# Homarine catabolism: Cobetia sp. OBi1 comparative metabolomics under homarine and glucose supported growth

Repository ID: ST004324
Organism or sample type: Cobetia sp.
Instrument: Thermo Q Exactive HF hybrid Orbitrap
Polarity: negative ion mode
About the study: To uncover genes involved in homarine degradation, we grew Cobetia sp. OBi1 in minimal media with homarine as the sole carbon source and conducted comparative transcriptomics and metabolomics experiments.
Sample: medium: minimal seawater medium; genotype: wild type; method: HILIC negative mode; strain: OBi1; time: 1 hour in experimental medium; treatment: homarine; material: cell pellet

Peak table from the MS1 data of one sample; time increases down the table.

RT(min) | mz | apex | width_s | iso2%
14.23 | 409.001 | 2.0e5 | 12 | -
14.23 | 282.953 | 4.0e4 | 7 | -
14.25 | 264.942 | 1.2e5 | 5 | -
14.25 | 61.002 | 1.1e5 | 7 | -
14.25 | 288.987 | 8.4e4 | 7 | -
14.25 | 95.975 | 6.6e4 | 78 | -
14.25 | 176.932 | 5.1e4 | 31 | -
14.25 | 246.062 | 4.8e4 | 9 | -
14.25 | 149.008 | 4.3e4 | 30 | -
14.25 | 175.936 | 3.4e4 | 5 | -
14.26 | 294.993 | 2.8e5 | 7 | -
14.26 | 78.958 | 1.3e5 | 134 | -
14.26 | 372.971 | 9.2e4 | 8 | -
14.26 | 76.987 | 8.2e4 | 5 | -
14.28 | 252.914 | 1.1e5 | 13 | -
14.28 | 336.858 | 1.0e5 | 13 | -
14.28 | 528.949 | 8.5e4 | 7 | -
14.28 | 166.974 | 7.3e4 | 10 | -
14.28 | 293.997 | 6.2e4 | 5 | -
14.28 | 212.133 | 5.5e4 | 9 | -
14.28 | 96.712 | 4.4e4 | 6 | -
14.28 | 147.029 | 4.4e4 | 15 | -
14.30 | 270.925 | 2.9e5 | 12 | -
14.30 | 238.891 | 8.8e4 | 19 | -
14.30 | 129.038 | 3.1e4 | 38 | -
14.30 | 116.034 | 3.1e4 | 12 | -
14.32 | 120.937 | 3.1e4 | 32 | -
14.33 | 348.902 | 5.5e4 | 15 | -
14.33 | 212.989 | 5.1e4 | 13 | -
14.33 | 129.018 | 4.8e4 | 32 | -
14.33 | 271.925 | 3.0e4 | 10 | -
14.35 | 184.985 | 5.5e4 | 15 | -
14.35 | 216.918 | 4.7e4 | 42 | -
14.35 | 182.963 | 3.4e4 | 38 | -
14.37 | 214.081 | 2.0e5 | 8 | -
14.37 | 224.906 | 4.7e4 | 52 | -
14.37 | 179.056 | 3.2e4 | 11 | -
14.39 | 61.005 | 3.0e4 | 9 | -
14.41 | 260.873 | 4.1e4 | 17 | -
14.41 | 68.024 | 3.7e4 | 19 | -
14.42 | 126.904 | 3.0e5 | 4 | -
14.42 | 136.891 | 1.9e5 | 5 | -
14.42 | 267.072 | 9.7e4 | 11 | -
14.44 | 92.032 | 3.7e4 | 16 | -
14.44 | 146.045 | 3.4e4 | 20 | -
14.46 | 126.991 | 7.1e4 | 10 | -
14.46 | 237.124 | 6.8e4 | 96 | -
14.48 | 136.939 | 9.2e4 | 18 | -
14.48 | 276.973 | 3.5e4 | 12 | -
14.49 | 272.883 | 2.3e5 | 99 | -
14.49 | 140.993 | 3.8e4 | 25 | -
14.49 | 290.894 | 3.1e4 | 23 | -
14.51 | 122.035 | 2.3e5 | 18 | -
14.51 | 76.987 | 1.2e5 | 6 | -
14.51 | 94.003 | 5.2e4 | 12 | -
14.51 | 132.029 | 4.2e4 | 25 | -
14.51 | 239.140 | 3.7e4 | 9 | -
14.55 | 196.903 | 4.8e4 | 21 | -
14.55 | 350.860 | 4.7e4 | 20 | -
14.55 | 273.002 | 4.5e4 | 34 | -
14.57 | 158.934 | 1.2e5 | 46 | -
14.57 | 189.040 | 6.5e4 | 12 | -
14.57 | 273.883 | 5.9e4 | 21 | -
14.57 | 120.030 | 3.0e4 | 17 | -
14.58 | 173.008 | 7.3e4 | 11 | -
14.58 | 192.911 | 5.5e4 | 31 | -
14.58 | 61.004 | 4.4e4 | 10 | -
14.60 | 191.093 | 3.5e4 | 26 | -
14.62 | 96.976 | 3.1e5 | 17 | -
14.62 | 164.082 | 4.1e4 | 24 | -
14.62 | 75.993 | 3.7e4 | 31 | -
14.62 | 196.062 | 3.2e4 | 25 | -
14.69 | 116.024 | 7.7e4 | 5 | -
14.71 | 162.892 | 1.2e5 | 33 | -
14.71 | 161.893 | 5.2e4 | 36 | -
14.71 | 114.055 | 3.0e4 | 11 | -
14.73 | 159.893 | 9.1e4 | 27 | -
14.75 | 240.870 | 2.2e5 | 29 | -
14.75 | 175.024 | 1.0e5 | 11 | -
14.75 | 242.872 | 7.8e4 | 32 | -
14.77 | 238.870 | 1.4e5 | 32 | -
14.77 | 237.871 | 1.4e5 | 28 | -
14.77 | 236.870 | 8.5e4 | 27 | -
14.77 | 160.892 | 8.0e4 | 32 | -
14.77 | 239.871 | 7.4e4 | 32 | -
14.79 | 122.035 | 2.3e5 | 13 | -
14.79 | 214.081 | 1.6e5 | 6 | -
14.79 | 156.894 | 8.2e4 | 31 | -
14.79 | 209.009 | 8.2e4 | 11 | -
14.79 | 228.089 | 3.4e4 | 26 | -
14.84 | 234.872 | 1.3e5 | 30 | -
14.84 | 316.847 | 4.4e4 | 24 | -
14.84 | 174.078 | 3.9e4 | 29 | -
14.84 | 158.943 | 3.8e4 | 25 | -
14.84 | 728.228 | 3.7e4 | 9 | -
14.84 | 205.073 | 2.9e4 | 29 | -
14.86 | 210.059 | 3.1e5 | 26 | -
14.86 | 93.033 | 2.8e5 | 39 | -
14.86 | 65.997 | 1.4e5 | 11 | -
14.86 | 76.003 | 1.2e5 | 4 | -
14.86 | 125.035 | 1.1e5 | 35 | -
14.86 | 107.037 | 5.2e4 | 55 | -
14.86 | 162.030 | 3.3e4 | 20 | -
14.86 | 145.013 | 3.2e4 | 11 | -
14.86 | 63.961 | 3.1e4 | 61 | -
14.88 | 141.000 | 2.4e5 | 48 | -
14.88 | 212.018 | 8.4e4 | 37 | -
14.88 | 68.024 | 8.1e4 | 16 | -
14.88 | 211.278 | 6.8e4 | 10 | -
14.88 | 212.876 | 6.2e4 | 10 | -
14.88 | 227.049 | 3.9e4 | 30 | -
14.88 | 88.039 | 3.5e4 | 79 | -
14.88 | 215.082 | 3.3e4 | 5 | -
14.88 | 158.035 | 3.3e4 | 22 | -
14.88 | 171.019 | 3.2e4 | 29 | -
14.90 | 235.953 | 7.3e4 | 65 | -
14.90 | 158.892 | 4.8e4 | 33 | -
14.90 | 146.096 | 4.3e4 | 16 | -
14.90 | 170.027 | 3.4e4 | 16 | -
14.91 | 174.946 | 7.1e4 | 93 | -
14.91 | 61.027 | 6.1e4 | 22 | -
14.91 | 164.895 | 6.1e4 | 26 | -
14.91 | 318.848 | 4.3e4 | 28 | -
14.91 | 140.985 | 4.0e4 | 35 | -
14.91 | 128.009 | 3.2e4 | 59 | -
14.93 | 148.112 | 1.0e5 | 40 | -
14.93 | 127.896 | 4.5e4 | 23 | -
14.93 | 127.014 | 4.5e4 | 22 | -
14.93 | 126.030 | 4.2e4 | 32 | -
14.95 | 126.904 | 3.1e5 | 4 | -
14.95 | 122.035 | 2.8e5 | 16 | -
14.95 | 98.023 | 2.5e5 | 93 | -
14.95 | 66.008 | 2.0e5 | 25 | -
14.95 | 136.891 | 1.9e5 | 6 | -
14.95 | 80.916 | 1.5e5 | 4 | -
14.95 | 78.918 | 1.3e5 | 9 | -
14.95 | 84.019 | 1.1e5 | 6 | -
14.95 | 134.864 | 6.9e4 | 6 | -
14.95 | 156.995 | 4.3e4 | 38 | -
14.96 | 96.055 | 1.1e5 | 14 | -
14.96 | 94.040 | 4.3e4 | 21 | -
14.96 | 96.019 | 4.1e4 | 7 | -
14.96 | 162.078 | 4.0e4 | 39 | -
14.96 | 93.045 | 3.7e4 | 12 | -
14.96 | 119.035 | 3.7e4 | 17 | -
14.96 | 188.093 | 3.2e4 | 23 | -
14.98 | 93.019 | 7.3e4 | 9 | -
14.98 | 117.091 | 3.4e4 | 57 | -
15.00 | 212.131 | 7.6e4 | 31 | -
15.02 | 118.040 | 2.6e5 | 76 | -
15.02 | 90.009 | 1.9e5 | 4 | -
15.02 | 161.046 | 1.2e5 | 11 | -
15.02 | 173.046 | 1.2e5 | 8 | -
15.02 | 146.035 | 1.0e5 | 17 | -
15.02 | 119.024 | 9.4e4 | 19 | -
15.02 | 89.013 | 8.8e4 | 11 | -
15.02 | 133.059 | 8.3e4 | 11 | -
15.02 | 119.060 | 7.3e4 | 7 | -
15.02 | 156.056 | 7.1e4 | 9 | -
15.02 | 201.078 | 7.1e4 | 9 | -
15.02 | 191.057 | 6.1e4 | 15 | -
15.02 | 188.057 | 6.0e4 | 17 | -
15.02 | 142.040 | 5.4e4 | 14 | -
15.02 | 158.071 | 5.3e4 | 13 | -
15.02 | 230.105 | 4.9e4 | 9 | -
15.02 | 235.121 | 4.7e4 | 55 | -
15.02 | 115.029 | 4.2e4 | 13 | -
15.02 | 203.093 | 4.1e4 | 44 | -
15.02 | 159.030 | 4.0e4 | 29 | -
15.02 | 132.029 | 3.3e4 | 20 | -
15.02 | 95.060 | 3.1e4 | 46 | -
15.02 | 176.057 | 3.0e4 | 15 | -
15.04 | 61.115 | 1.7e5 | 8 | -
15.04 | 61.009 | 5.8e4 | 41 | -
15.04 | 61.036 | 5.5e4 | 33 | -
15.04 | 227.042 | 4.4e4 | 63 | -
15.04 | 154.061 | 3.1e4 | 34 | -
15.06 | 97.003 | 3.8e4 | 26 | -
15.07 | 135.035 | 3.1e4 | 28 | -
15.09 | 158.943 | 5.3e4 | 14 | -
15.11 | 311.168 | 3.5e4 | 9 | -
15.11 | 243.099 | 3.1e4 | 18 | -
15.13 | 90.009 | 1.9e5 | 4 | -
15.15 | 194.927 | 1.3e5 | 7 | -
15.15 | 216.909 | 8.6e4 | 9 | -
15.15 | 212.016 | 6.3e4 | 16 | -
15.15 | 84.989 | 4.2e4 | 64 | -
15.15 | 141.066 | 3.5e4 | 15 | -
15.16 | 126.904 | 2.7e5 | 4 | -
15.16 | 136.891 | 1.2e5 | 5 | -
15.16 | 61.002 | 1.1e5 | 5 | -
15.16 | 97.958 | 3.8e4 | 18 | -
15.18 | 96.976 | 2.8e5 | 17 | -
15.18 | 208.934 | 8.3e4 | 6 | -
15.20 | 196.062 | 3.6e4 | 19 | -
15.20 | 141.029 | 3.4e4 | 24 | -
15.23 | 227.046 | 3.5e4 | 28 | -
15.25 | 155.946 | 3.6e4 | 90 | -
15.27 | 203.093 | 3.5e4 | 7 | -
15.27 | 196.928 | 3.4e4 | 35 | -
15.27 | 93.045 | 3.4e4 | 14 | -
15.29 | 172.070 | 3.2e4 | 13 | -
15.34 | 202.073 | 7.3e4 | 12 | -
15.34 | 169.051 | 3.9e4 | 9 | -
15.34 | 135.019 | 3.1e4 | 16 | -
15.34 | 158.035 | 3.1e4 | 14 | -
15.34 | 237.089 | 3.0e4 | 20 | -
15.36 | 122.035 | 2.7e5 | 24 | -
15.36 | 98.966 | 2.4e5 | 4 | -
15.36 | 199.062 | 4.1e4 | 13 | -
15.36 | 61.004 | 4.1e4 | 23 | -
15.36 | 162.078 | 3.7e4 | 30 | -
15.36 | 132.019 | 3.6e4 | 83 | -
15.36 | 176.046 | 3.3e4 | 12 | -
15.36 | 149.054 | 3.1e4 | 20 | -
15.36 | 155.035 | 3.0e4 | 13 | -
15.38 | 117.927 | 2.5e5 | 71 | -
15.39 | 96.976 | 2.8e5 | 4 | -
15.39 | 61.027 | 5.1e4 | 39 | -
15.39 | 143.915 | 4.6e4 | 75 | -
15.39 | 290.894 | 3.2e4 | 58 | -
15.43 | 230.151 | 2.0e5 | 21 | -
15.43 | 99.925 | 1.0e5 | 133 | -
15.43 | 216.909 | 9.8e4 | 12 | -
15.43 | 579.027 | 9.2e4 | 14 | -
15.43 | 61.009 | 4.9e4 | 17 | -
15.43 | 176.932 | 3.2e4 | 18 | -
15.45 | 210.931 | 4.4e4 | 15 | -
15.45 | 140.993 | 3.2e4 | 40 | -
15.46 | 126.030 | 3.0e4 | 12 | -
15.48 | 90.009 | 1.3e5 | 7 | -
15.50 | 136.051 | 2.6e5 | 12 | -
15.50 | 150.066 | 1.7e5 | 86 | -
15.50 | 113.034 | 1.2e5 | 24 | -
15.50 | 143.035 | 3.6e4 | 5 | -
15.50 | 229.084 | 3.4e4 | 11 | -
15.52 | 197.807 | 2.5e5 | 6 | -
15.52 | 136.891 | 2.1e5 | 6 | -
15.52 | 267.072 | 1.9e5 | 8 | -
15.52 | 195.810 | 1.9e5 | 6 | -
15.52 | 194.927 | 1.6e5 | 9 | -
15.52 | 208.934 | 1.3e5 | 4 | -
15.52 | 199.804 | 1.1e5 | 9 | -
15.52 | 135.894 | 7.9e4 | 7 | -
15.52 | 169.833 | 6.8e4 | 9 | -
15.52 | 132.867 | 6.5e4 | 9 | -
15.52 | 167.836 | 4.9e4 | 7 | -
15.53 | 61.002 | 1.0e5 | 6 | -
15.55 | 157.011 | 7.2e4 | 26 | -
15.55 | 523.168 | 4.6e4 | 10 | -
15.60 | 117.927 | 2.4e5 | 9 | -
15.62 | 195.905 | 1.8e5 | 118 | -
15.62 | 114.933 | 1.3e5 | 86 | -
15.62 | 157.011 | 5.7e4 | 14 | -
15.64 | 136.051 | 2.7e5 | 4 | -
15.64 | 118.926 | 8.2e4 | 74 | -
15.64 | 165.040 | 4.1e4 | 19 | -
15.64 | 196.062 | 3.4e4 | 8 | -
15.64 | 143.070 | 3.4e4 | 31 | -
15.64 | 129.038 | 3.4e4 | 43 | -
15.66 | 61.017 | 1.2e5 | 8 | -
15.66 | 94.003 | 5.7e4 | 8 | -
15.66 | 151.061 | 3.2e4 | 34 | -
15.66 | 118.932 | 3.1e4 | 13 | -
15.74 | 96.976 | 2.6e5 | 6 | -
15.74 | 224.101 | 5.5e4 | 28 | -
15.74 | 203.123 | 3.9e4 | 26 | -
15.78 | 237.089 | 3.2e4 | 18 | -
15.78 | 102.018 | 3.1e4 | 41 | -
15.81 | 68.024 | 5.6e4 | 20 | -
15.81 | 127.896 | 4.3e4 | 40 | -
15.83 | 93.019 | 5.7e4 | 6 | -
15.83 | 93.045 | 3.8e4 | 22 | -
15.83 | 227.036 | 3.6e4 | 23 | -
15.83 | 147.030 | 3.4e4 | 6 | -
15.85 | 120.056 | 2.9e5 | 37 | -
15.85 | 93.033 | 2.3e5 | 37 | -
15.85 | 205.073 | 4.5e4 | 42 | -
15.85 | 196.062 | 3.9e4 | 17 | -
15.85 | 123.030 | 3.2e4 | 9 | -
15.87 | 136.051 | 3.0e5 | 15 | -
15.87 | 96.976 | 2.8e5 | 8 | -
15.87 | 122.035 | 2.4e5 | 21 | -
15.87 | 136.891 | 1.9e5 | 7 | -
15.87 | 78.918 | 1.3e5 | 7 | -
15.87 | 97.958 | 4.1e4 | 5 | -
15.87 | 79.029 | 4.0e4 | 12 | -
15.87 | 96.019 | 3.8e4 | 16 | -
15.87 | 177.041 | 3.6e4 | 14 | -
15.87 | 155.045 | 3.0e4 | 41 | -
15.88 | 90.009 | 1.5e5 | 20 | -
15.88 | 161.046 | 7.8e4 | 23 | -
15.88 | 198.078 | 7.3e4 | 32 | -
15.88 | 61.009 | 5.9e4 | 18 | -
15.88 | 120.019 | 4.8e4 | 40 | -
15.88 | 176.941 | 3.7e4 | 12 | -
15.88 | 146.096 | 3.7e4 | 10 | -
15.88 | 142.040 | 3.7e4 | 47 | -
15.88 | 162.030 | 3.5e4 | 18 | -
15.90 | 112.984 | 1.1e5 | 19 | -
15.90 | 126.018 | 3.5e4 | 72 | -
15.92 | 227.038 | 4.5e4 | 18 | -
15.93 | 61.002 | 1.3e5 | 3 | -
15.93 | 115.039 | 8.9e4 | 143 | -
15.93 | 157.011 | 8.8e4 | 26 | -
15.93 | 61.027 | 5.4e4 | 15 | -
15.93 | 124.039 | 4.1e4 | 18 | -
15.93 | 178.902 | 3.8e4 | 32 | -
15.93 | 169.097 | 3.1e4 | 63 | -
15.95 | 118.950 | 3.9e4 | 33 | -
15.95 | 320.895 | 3.6e4 | 44 | -
15.95 | 95.060 | 3.2e4 | 60 | -
15.95 | 102.987 | 3.0e4 | 28 | -
15.97 | 298.913 | 6.1e4 | 53 | -
15.99 | 176.082 | 4.0e4 | 35 | -
15.99 | 224.915 | 3.0e4 | 76 | -
16.00 | 214.081 | 2.3e5 | 6 | -
16.00 | 66.008 | 1.8e5 | 14 | -
16.00 | 71.013 | 8.3e4 | 128 | -
16.00 | 212.133 | 6.6e4 | 23 | -
16.00 | 180.077 | 3.5e4 | 14 | -
16.00 | 139.974 | 3.4e4 | 85 | -
16.00 | 154.061 | 3.2e4 | 21 | -
16.02 | 149.054 | 2.9e4 | 32 | -
16.06 | 204.088 | 3.9e4 | 22 | -
16.06 | 127.014 | 3.7e4 | 24 | -
16.06 | 358.881 | 3.7e4 | 122 | -
16.09 | 98.966 | 2.2e5 | 8 | -
16.09 | 165.018 | 9.4e4 | 19 | -
16.09 | 61.003 | 6.7e4 | 19 | -
16.11 | 61.998 | 8.9e4 | 19 | -
16.13 | 209.009 | 1.9e5 | 11 | -
16.13 | 121.028 | 1.3e5 | 10 | -
16.13 | 112.984 | 1.2e5 | 13 | -
16.13 | 126.019 | 3.2e4 | 34 | -
16.15 | 61.009 | 4.9e4 | 12 | -
16.15 | 99.055 | 3.4e4 | 16 | -
16.17 | 122.035 | 2.6e5 | 16 | -
16.17 | 98.966 | 2.4e5 | 9 | -
16.17 | 258.921 | 6.4e4 | 74 | -
16.17 | 117.045 | 3.2e4 | 14 | -
16.19 | 198.954 | 6.5e4 | 163 | -
16.19 | 97.028 | 3.4e4 | 11 | -
16.19 | 178.902 | 3.2e4 | 18 | -
16.22 | 136.939 | 3.2e4 | 12 | -
16.26 | 61.002 | 1.4e5 | 5 | -
16.29 | 61.004 | 3.4e4 | 13 | -
16.31 | 98.966 | 2.2e5 | 4 | -
16.31 | 61.017 | 1.0e5 | 22 | -
16.32 | 96.976 | 2.8e5 | 6 | -
16.32 | 122.966 | 8.7e4 | 92 | -
16.32 | 220.936 | 3.6e4 | 45 | -
16.36 | 276.932 | 5.0e4 | 166 | -
16.38 | 227.037 | 3.7e4 | 19 | -
16.40 | 140.993 | 3.4e4 | 69 | -
16.42 | 98.966 | 2.4e5 | 7 | -
16.44 | 267.072 | 2.6e5 | 8 | -
16.44 | 126.904 | 2.3e5 | 11 | -
16.44 | 136.891 | 1.1e5 | 8 | -
16.44 | 216.909 | 9.9e4 | 17 | -
16.44 | 132.867 | 5.7e4 | 14 | -
16.45 | 120.030 | 3.0e4 | 19 | -
16.47 | 96.976 | 2.8e5 | 20 | -
16.47 | 93.033 | 2.2e5 | 32 | -
16.47 | 68.024 | 4.1e4 | 28 | -
16.49 | 93.019 | 5.1e4 | 6 | -
16.49 | 61.008 | 5.0e4 | 36 | -
16.49 | 127.896 | 4.3e4 | 25 | -
16.50 | 159.030 | 4.4e4 | 19 | -
16.50 | 119.035 | 3.6e4 | 37 | -
16.50 | 97.003 | 3.1e4 | 16 | -
16.52 | 121.051 | 2.7e5 | 50 | -
16.52 | 99.019 | 2.1e5 | 141 | -
16.52 | 96.056 | 1.1e5 | 64 | -
16.52 | 160.062 | 7.2e4 | 9 | -
16.52 | 210.078 | 6.8e4 | 7 | -
16.52 | 115.050 | 3.8e4 | 22 | -
16.52 | 114.055 | 3.0e4 | 60 | -
16.52 | 176.941 | 3.0e4 | 40 | -
16.54 | 173.046 | 1.1e5 | 11 | -
16.54 | 108.038 | 8.2e4 | 27 | -
16.54 | 122.966 | 7.9e4 | 17 | -
16.54 | 184.062 | 7.4e4 | 11 | -
16.54 | 174.067 | 7.3e4 | 7 | -
16.54 | 205.072 | 7.1e4 | 13 | -
16.54 | 228.088 | 6.3e4 | 13 | -
16.54 | 178.061 | 6.3e4 | 17 | -
16.54 | 107.037 | 6.0e4 | 40 | -
16.54 | 196.062 | 5.2e4 | 20 | -
16.54 | 199.062 | 5.1e4 | 5 | -
16.54 | 176.082 | 4.8e4 | 20 | -
16.54 | 162.078 | 4.8e4 | 31 | -
16.54 | 177.041 | 4.8e4 | 8 | -
16.54 | 117.045 | 4.1e4 | 34 | -
16.54 | 148.062 | 3.8e4 | 23 | -
16.54 | 237.089 | 3.6e4 | 17 | -
16.54 | 164.065 | 3.6e4 | 13 | -
16.54 | 176.057 | 3.5e4 | 35 | -
16.54 | 243.100 | 3.3e4 | 48 | -
16.54 | 146.096 | 3.2e4 | 44 | -
